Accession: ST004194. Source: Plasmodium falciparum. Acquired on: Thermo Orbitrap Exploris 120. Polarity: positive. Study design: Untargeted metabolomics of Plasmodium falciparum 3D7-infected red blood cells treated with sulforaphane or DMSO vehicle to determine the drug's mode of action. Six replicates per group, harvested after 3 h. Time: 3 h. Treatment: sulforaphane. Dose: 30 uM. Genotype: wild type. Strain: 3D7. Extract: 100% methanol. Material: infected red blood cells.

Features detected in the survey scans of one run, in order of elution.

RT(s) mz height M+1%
718 686.230 2.6e5 -
719 445.165 1.7e6 14
719 159.076 1.6e6 9
719 272.233 5.8e5 -
719 227.168 4.0e5 -
719 341.054 3.4e5 -
719 247.965 3.2e5 -
719 454.848 2.8e5 -
719 732.251 2.6e5 -
720 521.163 2.0e6 23
720 782.568 6.9e5 41
720 760.537 4.0e5 -
720 453.316 3.4e5 -
720 146.165 2.9e5 -
720 178.059 2.5e5 -
721 310.075 2.5e6 11
721 401.140 9.7e5 25
721 597.161 6.1e5 -
721 128.953 5.0e5 -
722 250.093 7.4e5 -
722 352.701 5.5e5 -
722 396.219 5.0e5 -
722 305.949 3.7e5 -
722 811.602 2.7e5 -
723 122.081 1.4e6 -
723 389.132 7.4e5 -
723 104.107 4.8e5 -
723 283.967 2.9e5 -
724 502.251 2.9e6 21
724 171.113 1.3e6 -
724 446.323 2.9e5 -
724 248.088 2.7e5 -
725 159.076 2.3e6 -
725 212.102 3.9e5 -
725 213.095 3.4e5 -
725 283.019 3.4e5 -
726 285.241 1.5e6 -
726 298.097 5.4e5 -
726 118.061 3.9e5 -
726 855.602 2.8e5 -
726 88.039 2.7e5 -
727 318.202 8.0e5 -
727 229.182 2.7e5 -
727 340.240 2.7e5 -
728 270.083 8.7e5 -
728 195.123 2.6e5 -
728 436.879 2.5e5 -
729 324.059 7.1e5 -
729 338.902 3.2e5 -
729 350.049 2.7e5 -
730 447.068 2.9e6 13
730 340.275 3.1e5 -
730 346.041 2.8e5 -
731 240.925 7.9e5 -
731 556.838 4.1e5 -
732 142.948 2.2e6 -
732 144.982 1.8e6 -
732 458.861 8.8e5 -
732 130.159 7.7e5 -
732 340.273 5.3e5 46
732 285.743 4.4e5 -
732 676.797 3.9e5 -
732 469.050 3.0e5 -
733 508.003 1.4e6 16
733 360.884 7.9e5 -
733 796.756 2.8e5 -
733 348.140 2.6e5 -
734 480.843 1.1e6 -
734 262.140 7.0e5 -
734 578.820 4.9e5 -
734 698.779 4.1e5 -
734 227.183 3.6e5 -
734 528.187 2.8e5 -
735 382.866 1.9e6 -
735 464.335 1.7e6 18
735 600.802 1.0e6 -
735 720.761 4.1e5 -
735 818.737 3.3e5 -
735 862.702 2.8e5 -
736 395.215 2.1e6 -
736 128.953 1.4e6 -
736 502.825 8.8e5 -
736 622.784 8.2e5 -
736 621.384 4.6e5 35
736 742.743 4.3e5 -
736 529.985 3.4e5 -
736 644.766 3.8e5 -
736 234.145 3.2e5 -
737 464.836 9.7e5 30
737 404.848 7.9e5 -
737 284.172 5.4e5 -
737 524.807 4.9e5 -
737 372.545 4.8e5 -
737 426.830 4.6e5 -
737 546.789 3.6e5 -
737 764.725 2.6e5 -
738 164.930 2.0e6 -
738 284.889 1.2e6 -
738 745.087 5.1e5 -
738 448.812 3.1e5 -
739 306.871 1.0e6 -
739 328.853 5.3e5 -
739 412.835 3.0e5 -
740 766.065 2.5e5 -
741 226.904 1.7e6 -
742 186.912 2.0e6 -
742 744.083 1.7e6 -
742 77.944 1.3e6 -
742 475.827 7.9e5 -
742 332.869 4.9e5 -
742 204.922 4.6e5 -
742 78.056 4.6e5 -
743 460.841 4.2e5 -
743 180.105 2.5e5 -
744 266.897 1.2e6 -
744 360.256 4.5e5 33
744 584.089 3.1e5 -
745 589.045 3.4e5 -
745 482.823 3.4e5 -
746 611.026 2.9e5 -
749 279.686 1.5e6 -
749 405.236 2.6e5 -
750 475.348 4.2e5 -
752 280.188 5.0e5 -
753 373.734 1.2e6 -
758 374.156 9.4e5 25
759 283.019 3.6e5 -
763 305.001 3.2e5 -
763 724.479 2.9e5 -
765 468.206 6.0e5 -
765 875.776 2.9e5 -
765 217.104 2.7e5 -
766 235.921 8.3e5 -
767 208.939 2.4e6 -
767 592.804 7.6e5 -
767 676.812 1.5e6 -
767 613.159 4.6e5 23
767 447.850 2.7e5 -
767 979.768 2.7e5 -
767 234.925 2.6e5 -
768 424.250 3.3e5 -
768 844.776 2.9e5 -
769 358.893 1.7e6 -
769 426.716 6.4e5 -
769 782.776 5.4e5 -
769 778.831 4.9e5 -
769 403.886 2.4e5 -
770 570.847 2.5e6 -
770 508.847 1.7e6 -
770 530.829 1.5e6 -
770 738.812 1.1e6 -
770 212.033 8.8e5 -
770 236.922 4.4e5 -
770 720.775 4.1e5 -
770 811.803 4.1e5 -
770 212.936 3.7e5 -
770 864.785 3.6e5 -
770 358.919 3.3e5 -
770 926.785 2.8e5 -
770 486.317 2.8e5 -
770 425.868 2.8e5 -
770 696.821 2.6e5 -
771 526.883 2.3e6 -
771 464.883 2.0e6 -
771 592.829 1.6e6 -
771 380.901 1.5e6 -
771 614.811 1.1e6 -
771 314.903 1.0e6 -
771 694.848 8.0e5 -
771 332.057 6.2e5 -
771 1030.778 3.0e5 -
771 381.878 2.8e5 -
771 354.895 2.8e5 -
772 486.865 2.8e6 -
772 252.928 2.4e6 -
772 632.848 1.9e6 9
772 426.215 1.5e6 -
772 727.821 3.4e5 -
772 833.785 2.9e5 -
772 842.803 2.8e5 -
772 826.739 2.5e5 -
773 486.839 2.7e6 -
773 552.811 2.2e6 -
773 548.865 1.8e6 -
773 800.812 1.2e6 16
773 884.795 1.1e6 18
773 636.793 9.6e5 -
773 822.794 9.4e5 -
773 906.777 9.3e5 -
773 398.885 5.6e5 -
773 760.794 4.9e5 -
773 990.759 4.1e5 -
773 234.910 3.0e5 -
773 764.739 2.9e5 -
773 685.830 2.4e5 -
774 296.918 1.8e6 -
774 128.950 4.5e5 -
774 928.759 3.8e5 -
774 948.768 2.8e5 -
775 654.830 1.7e6 -
